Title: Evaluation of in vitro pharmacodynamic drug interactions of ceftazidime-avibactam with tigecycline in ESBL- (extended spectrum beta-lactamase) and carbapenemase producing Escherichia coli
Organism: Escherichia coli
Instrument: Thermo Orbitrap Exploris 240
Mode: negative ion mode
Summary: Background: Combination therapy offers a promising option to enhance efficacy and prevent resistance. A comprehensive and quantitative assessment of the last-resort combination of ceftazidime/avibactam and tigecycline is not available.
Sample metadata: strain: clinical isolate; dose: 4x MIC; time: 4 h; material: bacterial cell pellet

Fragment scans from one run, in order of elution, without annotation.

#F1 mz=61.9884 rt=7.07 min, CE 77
#1 [45.9936, 7]
#2 [61.9885, 100]

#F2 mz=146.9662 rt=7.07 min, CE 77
#1 [45.9937, 4]
#2 [61.9885, 100]

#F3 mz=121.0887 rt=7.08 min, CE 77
#1 [121.0300, 2]
#2 [121.0887, 100]

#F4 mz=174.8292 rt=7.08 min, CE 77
#1 [41.0944, 4]
#2 [41.4698, 4]
#3 [59.0141, 4]
#4 [69.9192, 3]
#5 [76.1481, 3]
#6 [95.3482, 3]
#7 [133.5889, 4]
#8 [174.8289, 100]

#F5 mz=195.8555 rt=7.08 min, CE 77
#1 [61.9885, 100]
#2 [78.9912, 4]
#3 [95.4308, 3]
#4 [114.0563, 15]
#5 [119.6168, 4]
#6 [126.4495, 3]
#7 [133.2518, 4]
#8 [142.4719, 4]
#9 [182.7390, 4]

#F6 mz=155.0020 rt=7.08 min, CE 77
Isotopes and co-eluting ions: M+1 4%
#1 [44.5762, 88]
#2 [88.8448, 95]
#3 [96.6123, 97]
#4 [148.2050, 100]

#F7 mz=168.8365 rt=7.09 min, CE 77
#1 [41.7011, 1]
#2 [83.4425, 1]
#3 [99.5580, 1]
#4 [136.1953, 1]
#5 [168.8366, 100]

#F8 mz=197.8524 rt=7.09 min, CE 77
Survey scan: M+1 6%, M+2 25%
#1 [45.9936, 4]
#2 [61.9885, 100]
#3 [116.0724, 3]
#4 [197.8526, 5]

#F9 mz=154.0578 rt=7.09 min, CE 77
#1 [47.9995, 100]
#2 [49.5957, 7]
#3 [119.2614, 7]

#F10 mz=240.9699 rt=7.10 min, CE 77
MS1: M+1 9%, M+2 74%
#1 [52.2764, 11]
#2 [59.0140, 100]
#3 [102.1348, 10]
#4 [131.7199, 11]
#5 [154.7565, 12]
#6 [161.5716, 11]

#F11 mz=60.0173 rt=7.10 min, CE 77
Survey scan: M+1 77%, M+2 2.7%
#1 [59.0140, 1]
#2 [60.0173, 100]

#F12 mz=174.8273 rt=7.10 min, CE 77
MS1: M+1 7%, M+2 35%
#1 [46.4152, 3]
#2 [49.3506, 3]
#3 [51.1987, 3]
#4 [55.2714, 3]
#5 [158.4113, 3]
#6 [174.8288, 100]

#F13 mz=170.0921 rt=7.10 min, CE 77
#1 [72.0092, 82]
#2 [72.9467, 37]
#3 [153.0660, 100]
#4 [170.0921, 75]

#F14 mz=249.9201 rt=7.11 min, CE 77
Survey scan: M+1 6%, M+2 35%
#1 [51.1870, 30]
#2 [114.0565, 100]
#3 [182.4603, 28]
#4 [249.9206, 67]

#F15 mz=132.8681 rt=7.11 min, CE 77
#1 [132.8681, 100]

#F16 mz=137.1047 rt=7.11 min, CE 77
#1 [76.9867, 3]
#2 [137.1048, 100]

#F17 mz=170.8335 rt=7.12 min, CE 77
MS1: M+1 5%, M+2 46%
#1 [71.0642, 1]
#2 [77.0793, 1]
#3 [170.8336, 100]

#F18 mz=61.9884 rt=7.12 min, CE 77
#1 [45.9936, 8]
#2 [61.9885, 100]

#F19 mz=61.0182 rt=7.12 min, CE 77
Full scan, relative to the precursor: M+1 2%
#1 [61.0182, 100]

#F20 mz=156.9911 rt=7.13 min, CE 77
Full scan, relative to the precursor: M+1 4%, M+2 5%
#1 [50.0432, 4]
#2 [59.0139, 100]
#3 [64.5617, 4]
#4 [82.0182, 4]
#5 [99.6504, 4]
#6 [113.3269, 4]

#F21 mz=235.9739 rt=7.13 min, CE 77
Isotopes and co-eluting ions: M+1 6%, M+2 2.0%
#1 [52.3722, 6]
#2 [52.9687, 6]
#3 [59.0139, 100]
#4 [92.6904, 6]
#5 [148.0446, 5]

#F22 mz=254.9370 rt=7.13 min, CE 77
#1 [116.0852, 15]
#2 [119.0732, 100]
#3 [183.0683, 14]
#4 [214.9374, 13]
#5 [218.9606, 41]
#6 [254.9379, 34]

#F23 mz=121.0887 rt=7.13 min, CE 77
#1 [121.0299, 3]
#2 [121.0887, 100]

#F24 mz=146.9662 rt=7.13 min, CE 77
#1 [61.9885, 100]

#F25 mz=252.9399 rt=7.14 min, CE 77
#1 [119.0640, 19]
#2 [119.0730, 100]
#3 [216.9638, 44]
#4 [234.9756, 18]
#5 [252.9406, 17]

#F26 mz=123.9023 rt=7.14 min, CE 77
#1 [40.9826, 5]
#2 [41.9276, 6]
#3 [45.9470, 5]
#4 [54.0825, 5]
#5 [54.9928, 6]
#6 [67.0977, 5]
#7 [72.9128, 6]
#8 [75.0586, 6]
#9 [76.0438, 5]
#10 [80.0322, 5]
#11 [84.0817, 5]
#12 [92.0092, 5]
#13 [92.8643, 6]
#14 [97.0071, 5]
#15 [99.0629, 5]
#16 [100.0782, 5]
#17 [121.0398, 6]
#18 [123.9024, 100]

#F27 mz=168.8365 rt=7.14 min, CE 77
#1 [46.8944, 1]
#2 [145.6772, 1]
#3 [168.8366, 100]

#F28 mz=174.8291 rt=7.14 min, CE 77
#1 [45.9529, 4]
#2 [59.0139, 4]
#3 [73.0350, 3]
#4 [174.8287, 100]

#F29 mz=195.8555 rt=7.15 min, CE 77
#1 [45.9935, 4]
#2 [61.9885, 100]
#3 [105.1216, 3]
#4 [114.0563, 31]
#5 [190.1001, 4]

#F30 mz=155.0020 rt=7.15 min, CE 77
#1 [40.5230, 82]
#2 [56.4322, 86]
#3 [57.6511, 100]
#4 [60.7665, 79]
#5 [76.8901, 91]
#6 [78.9162, 83]
